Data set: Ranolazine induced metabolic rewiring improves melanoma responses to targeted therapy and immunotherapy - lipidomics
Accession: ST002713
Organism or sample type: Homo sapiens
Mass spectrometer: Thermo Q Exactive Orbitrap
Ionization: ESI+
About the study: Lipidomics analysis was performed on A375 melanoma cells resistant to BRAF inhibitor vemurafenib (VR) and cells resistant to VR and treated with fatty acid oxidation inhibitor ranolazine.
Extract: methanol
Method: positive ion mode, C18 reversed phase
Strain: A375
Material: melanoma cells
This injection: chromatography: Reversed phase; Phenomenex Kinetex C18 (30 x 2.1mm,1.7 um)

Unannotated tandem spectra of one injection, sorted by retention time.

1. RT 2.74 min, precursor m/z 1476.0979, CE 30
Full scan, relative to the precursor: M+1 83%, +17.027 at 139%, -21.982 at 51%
# INTENSE (30-100%)
184.0734
# MODERATE (10-30%)
758.4711,1134.6565,1173.3834,1400.7102
# FAINT (0-10%)
135.9525,198.0913,208.8290,351.1302,456.5237,836.7759

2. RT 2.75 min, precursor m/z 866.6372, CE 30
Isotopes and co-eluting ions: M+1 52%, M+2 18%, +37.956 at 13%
# INTENSE (30-100%)
184.0735
# FAINT (0-10%)
86.0971

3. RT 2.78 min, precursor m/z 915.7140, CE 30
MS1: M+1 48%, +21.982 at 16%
# INTENSE (30-100%)
184.0735
# FAINT (0-10%)
92.1024,137.8363,147.9306,394.8562,459.1403,781.5724,885.9703

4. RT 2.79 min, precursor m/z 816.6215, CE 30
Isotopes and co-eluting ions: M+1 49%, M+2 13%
# INTENSE (30-100%)
184.0735
# FAINT (0-10%)
86.0972,125.0001

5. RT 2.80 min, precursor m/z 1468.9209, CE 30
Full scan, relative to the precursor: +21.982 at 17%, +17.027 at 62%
# INTENSE (30-100%)
184.0735
# FAINT (0-10%)
148.9601,185.0770,204.0875,264.2665,582.0397,596.8353,766.9102,897.7437,934.9259,1182.3357

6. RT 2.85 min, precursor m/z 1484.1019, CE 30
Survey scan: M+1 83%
# INTENSE (30-100%)
184.0736
# FAINT (0-10%)
125.0004,409.7209,634.0207,907.5837,1044.3497

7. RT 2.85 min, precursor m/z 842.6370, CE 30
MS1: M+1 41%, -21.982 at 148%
# INTENSE (30-100%)
184.0736
# FAINT (0-10%)
86.0970,92.1054,123.8663,219.0895,784.5745

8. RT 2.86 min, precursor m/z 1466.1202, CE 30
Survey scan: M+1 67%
# INTENSE (30-100%)
184.0735
# MODERATE (10-30%)
245.2280,838.5831,932.7147
# FAINT (0-10%)
102.1270,128.8649,432.7105,516.9017

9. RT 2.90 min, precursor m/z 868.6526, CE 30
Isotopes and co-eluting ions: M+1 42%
# INTENSE (30-100%)
184.0735
# FAINT (0-10%)
86.0972,92.1025,125.0004

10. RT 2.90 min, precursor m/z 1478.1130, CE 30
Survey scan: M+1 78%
# INTENSE (30-100%)
184.0736
# FAINT (0-10%)
130.8386,183.8143,189.8185,258.9487,284.2723,474.2507,771.6501,788.9210,1034.0740

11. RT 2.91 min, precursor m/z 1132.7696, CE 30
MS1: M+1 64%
# INTENSE (30-100%)
262.2534,264.2693
# MODERATE (10-30%)
92.1007,92.1058,98.0946,213.8046,465.3137,620.6434,1125.1663

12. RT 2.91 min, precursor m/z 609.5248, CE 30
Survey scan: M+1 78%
# INTENSE (30-100%)
53.5934,75.2984,82.5315,164.8835,202.1009,369.5742,427.5973,520.6713

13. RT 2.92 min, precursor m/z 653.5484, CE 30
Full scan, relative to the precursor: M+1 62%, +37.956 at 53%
# INTENSE (30-100%)
92.1005,92.1068,142.9612
# MODERATE (10-30%)
144.9520,260.0627

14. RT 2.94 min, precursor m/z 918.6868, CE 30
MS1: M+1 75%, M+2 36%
# INTENSE (30-100%)
92.1010,184.0741,264.2682
# MODERATE (10-30%)
159.8922,198.1761,236.2363,253.9082,411.1017,540.6687,794.0706,879.6166

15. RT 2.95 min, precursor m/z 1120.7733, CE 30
# INTENSE (30-100%)
88.0822,92.1029,118.0003,262.2525,264.2679,301.8937,349.9989,479.1568,548.2782,631.6370,751.2744,928.9338
# MODERATE (10-30%)
96.1040,113.1277

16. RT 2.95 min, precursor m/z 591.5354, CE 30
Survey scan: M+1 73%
# INTENSE (30-100%)
57.0708,68.0287,71.0865,80.0381,95.0862,215.8470,424.7420

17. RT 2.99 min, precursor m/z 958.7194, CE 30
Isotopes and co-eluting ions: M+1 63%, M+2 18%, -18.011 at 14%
# INTENSE (30-100%)
264.2687
# MODERATE (10-30%)
92.1002,92.1061,250.2532,262.2525,282.2790,616.6000
# FAINT (0-10%)
118.9423,355.8452,595.0286,598.5913,600.6091

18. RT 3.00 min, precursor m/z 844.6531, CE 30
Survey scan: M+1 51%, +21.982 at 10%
# INTENSE (30-100%)
184.0735
# FAINT (0-10%)
86.0973,92.1029,125.0002,786.5931

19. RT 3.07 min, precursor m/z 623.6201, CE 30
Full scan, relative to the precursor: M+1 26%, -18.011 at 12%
# INTENSE (30-100%)
59.0613
# FAINT (0-10%)
92.1021

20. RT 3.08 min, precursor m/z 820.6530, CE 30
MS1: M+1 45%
# INTENSE (30-100%)
184.0735
# FAINT (0-10%)
86.0973,92.1033,125.0000

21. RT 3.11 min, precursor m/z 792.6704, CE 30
# INTENSE (30-100%)
184.0735,264.2686
# MODERATE (10-30%)
262.2520,651.5393
# FAINT (0-10%)
57.0708,67.0550,71.0864,79.0550,81.0705,86.0971,91.0551,92.1029,93.0704,95.0860,185.0768,186.0777,252.2685,282.2786,404.2686,614.6272,778.4788,782.4233

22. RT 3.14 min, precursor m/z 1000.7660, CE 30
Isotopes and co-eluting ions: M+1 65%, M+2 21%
# INTENSE (30-100%)
264.2686
# MODERATE (10-30%)
92.1006,92.1068,282.2801,292.2999
# FAINT (0-10%)
252.2666,262.2524,426.9441,498.7904,658.6539

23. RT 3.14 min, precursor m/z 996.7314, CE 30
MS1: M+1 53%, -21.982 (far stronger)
# INTENSE (30-100%)
996.7297
# MODERATE (10-30%)
834.6712
# FAINT (0-10%)
89.9934,120.0898,509.0235

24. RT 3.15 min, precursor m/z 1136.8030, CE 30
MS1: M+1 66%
# INTENSE (30-100%)
264.2687
# MODERATE (10-30%)
92.1008,252.2690,282.2790
# FAINT (0-10%)
113.9147,117.1168,140.8509,172.1134,288.2964,373.7241,531.0262,632.6282

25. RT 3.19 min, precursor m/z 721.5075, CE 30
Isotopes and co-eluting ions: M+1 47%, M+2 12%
# INTENSE (30-100%)
59.0613
# MODERATE (10-30%)
184.0737
# FAINT (0-10%)
86.0974,89.1260,92.1013,92.1064,134.0074,185.0774,244.9699,466.9236,515.4141

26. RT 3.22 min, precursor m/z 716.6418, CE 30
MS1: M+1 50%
# INTENSE (30-100%)
71.0863,72.0507,81.0707,83.0865,85.1022,95.0861,97.1017,184.0739,341.3045,532.7135,633.3859
# MODERATE (10-30%)
52.0737,57.0710,59.9929,67.9689

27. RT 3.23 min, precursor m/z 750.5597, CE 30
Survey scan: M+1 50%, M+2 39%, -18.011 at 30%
# INTENSE (30-100%)
88.1128
# FAINT (0-10%)
92.1031,184.0738,387.2880

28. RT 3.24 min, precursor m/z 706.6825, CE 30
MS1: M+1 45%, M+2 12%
# INTENSE (30-100%)
59.0613,184.0737
# MODERATE (10-30%)
92.1058
# FAINT (0-10%)
88.1128,92.0994,256.1128

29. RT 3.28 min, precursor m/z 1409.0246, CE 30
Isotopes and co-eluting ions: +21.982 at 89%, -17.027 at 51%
# INTENSE (30-100%)
109.1016,223.2514,324.1897,455.2094,563.5039,564.5087,565.3644,577.5184,578.5195,750.7875,765.1385,1020.9716,1170.2371,1184.9518

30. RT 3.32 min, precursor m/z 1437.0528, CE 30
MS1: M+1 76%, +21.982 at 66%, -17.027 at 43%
# INTENSE (30-100%)
577.5221,591.5347
# MODERATE (10-30%)
115.0130,121.1012,132.9322,237.1344,455.5016,563.5005,650.4871,1302.4380

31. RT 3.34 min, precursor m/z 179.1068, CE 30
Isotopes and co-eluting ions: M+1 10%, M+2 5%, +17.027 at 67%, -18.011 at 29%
# INTENSE (30-100%)
121.1015,137.0965,161.0965,179.1062
# MODERATE (10-30%)
92.1000,92.1058,93.0702,95.0863,105.0703,109.1015,119.0858,121.0651,133.1017,161.8619,172.7963
# FAINT (0-10%)
52.0034

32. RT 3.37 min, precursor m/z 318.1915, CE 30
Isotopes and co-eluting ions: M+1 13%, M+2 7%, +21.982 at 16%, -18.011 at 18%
# INTENSE (30-100%)
57.0266,97.0653,99.0448,150.0500

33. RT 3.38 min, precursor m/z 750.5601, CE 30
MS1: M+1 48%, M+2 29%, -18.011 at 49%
# INTENSE (30-100%)
88.1128
# FAINT (0-10%)
81.0704,85.0776,111.9459,129.1140,256.9648,265.9283,374.9843,404.2004,443.6787,531.2256,561.0212

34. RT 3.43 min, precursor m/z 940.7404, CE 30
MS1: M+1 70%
# INTENSE (30-100%)
67.0551,81.0705,82.0499,91.0547,93.0705,95.0863,107.0864,121.1016,312.7652,318.2923

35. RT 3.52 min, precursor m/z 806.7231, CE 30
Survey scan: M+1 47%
# INTENSE (30-100%)
81.0706,95.0862,97.1025,122.9609,184.0734,232.0733,438.1788

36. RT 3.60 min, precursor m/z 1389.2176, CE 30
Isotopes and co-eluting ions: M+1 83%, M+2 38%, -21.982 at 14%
# INTENSE (30-100%)
220.9310,246.9534,369.3514,405.7967,822.2920,909.3196,1338.3285

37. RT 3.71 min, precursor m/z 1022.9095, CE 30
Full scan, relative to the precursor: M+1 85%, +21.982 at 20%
# INTENSE (30-100%)
78.9424,88.1130,92.1002,92.1052,145.9401,196.1668,328.3350,657.8676

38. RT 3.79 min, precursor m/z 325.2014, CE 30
# INTENSE (30-100%)
78.9970,81.0707,83.0865,92.1014,97.0654,98.9425,107.8913,109.1015,153.9630,181.8755,269.1574,284.2958,320.3944

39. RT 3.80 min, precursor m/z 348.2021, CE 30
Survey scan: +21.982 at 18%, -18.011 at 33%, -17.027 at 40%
# INTENSE (30-100%)
65.8506,78.6175,91.2644,101.8301,169.0862,286.1848,341.7925
# MODERATE (10-30%)
52.1892

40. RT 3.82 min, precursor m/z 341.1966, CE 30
# INTENSE (30-100%)
75.0970,95.0864,97.0653,109.1020,111.1169,123.0807,123.1178,139.0758,231.8063,271.2632,282.9443

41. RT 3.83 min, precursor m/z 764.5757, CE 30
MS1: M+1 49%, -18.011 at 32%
# INTENSE (30-100%)
102.1283
# FAINT (0-10%)
87.1094,88.1126,92.1026,348.0877,455.1729,633.8224

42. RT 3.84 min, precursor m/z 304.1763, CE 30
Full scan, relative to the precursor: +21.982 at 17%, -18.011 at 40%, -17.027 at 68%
# INTENSE (30-100%)
66.9028,84.1088,94.8791,97.0654,114.0199,282.9355

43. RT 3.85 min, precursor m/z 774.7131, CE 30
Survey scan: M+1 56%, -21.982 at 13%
# INTENSE (30-100%)
92.1013,147.1168,184.0732,369.3513,599.5610,700.2757
# MODERATE (10-30%)
67.8958,100.8849,161.1329

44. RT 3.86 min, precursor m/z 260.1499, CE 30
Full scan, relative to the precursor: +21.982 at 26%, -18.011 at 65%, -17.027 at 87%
# INTENSE (30-100%)
92.1022
# MODERATE (10-30%)
59.9402,80.9642,123.0514,206.1247,245.8239

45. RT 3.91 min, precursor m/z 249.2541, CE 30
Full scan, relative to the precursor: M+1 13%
# INTENSE (30-100%)
118.1230,132.1385
# FAINT (0-10%)
86.0973

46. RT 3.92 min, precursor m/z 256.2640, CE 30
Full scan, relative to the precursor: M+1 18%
# INTENSE (30-100%)
256.2632
# MODERATE (10-30%)
92.1020
# FAINT (0-10%)
81.0409,107.0776

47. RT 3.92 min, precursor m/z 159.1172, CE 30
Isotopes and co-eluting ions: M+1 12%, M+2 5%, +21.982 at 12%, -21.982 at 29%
# INTENSE (30-100%)
98.9847,159.1166
# MODERATE (10-30%)
89.9958,92.1008,92.1059,99.0443,99.0811,118.1229,131.0856,144.0943

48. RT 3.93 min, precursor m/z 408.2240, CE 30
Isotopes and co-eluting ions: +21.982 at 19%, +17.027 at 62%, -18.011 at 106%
# INTENSE (30-100%)
88.1128,158.1555,282.9408,405.9861

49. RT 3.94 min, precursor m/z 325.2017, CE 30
# INTENSE (30-100%)
72.0913,109.0651,121.1020,169.0862,233.9809,289.8484

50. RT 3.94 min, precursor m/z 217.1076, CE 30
# INTENSE (30-100%)
92.1047,111.0444,155.0708,173.0808,204.0612,217.1062

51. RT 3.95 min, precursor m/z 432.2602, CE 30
# INTENSE (30-100%)
88.1128
# MODERATE (10-30%)
90.1084,92.1007,92.1057,114.9361

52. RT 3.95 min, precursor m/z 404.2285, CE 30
# INTENSE (30-100%)
51.9755,88.1129,194.0710,402.0269

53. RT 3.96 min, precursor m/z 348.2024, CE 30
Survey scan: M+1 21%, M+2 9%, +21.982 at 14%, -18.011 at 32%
# INTENSE (30-100%)
92.1016,92.1067,109.0651,125.0030,139.9663,147.1220,169.0860
# MODERATE (10-30%)
69.9706,126.8322

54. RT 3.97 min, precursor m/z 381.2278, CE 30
# INTENSE (30-100%)
54.5149,58.4041,59.8159,85.4480,92.6964,97.0657,109.1017,138.3163,171.0529,201.3137

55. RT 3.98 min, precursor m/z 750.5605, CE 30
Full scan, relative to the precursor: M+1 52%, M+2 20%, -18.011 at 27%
# INTENSE (30-100%)
88.1128
# MODERATE (10-30%)
92.1007
# FAINT (0-10%)
69.0032,230.1952,396.2455,446.9583

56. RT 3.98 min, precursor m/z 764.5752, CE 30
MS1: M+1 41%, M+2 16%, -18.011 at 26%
# INTENSE (30-100%)
102.1283
# FAINT (0-10%)
53.9172,335.6966,337.2521,451.1170,539.3508,551.6201

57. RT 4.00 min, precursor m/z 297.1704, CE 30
# INTENSE (30-100%)
83.0863,92.1024,109.0654,123.0811,256.2622

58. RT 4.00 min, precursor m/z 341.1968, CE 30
# INTENSE (30-100%)
92.1007,95.0862,97.0652,123.0810,173.0967,187.2290

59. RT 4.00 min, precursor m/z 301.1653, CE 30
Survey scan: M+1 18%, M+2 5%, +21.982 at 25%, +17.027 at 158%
# INTENSE (30-100%)
77.8788,92.1050,133.0953,164.8246

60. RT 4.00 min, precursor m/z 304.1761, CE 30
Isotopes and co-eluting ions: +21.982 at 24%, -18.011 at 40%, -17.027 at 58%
# INTENSE (30-100%)
75.0799,92.1031,96.8789,152.9823,169.0855,202.9705,225.0666,233.0589
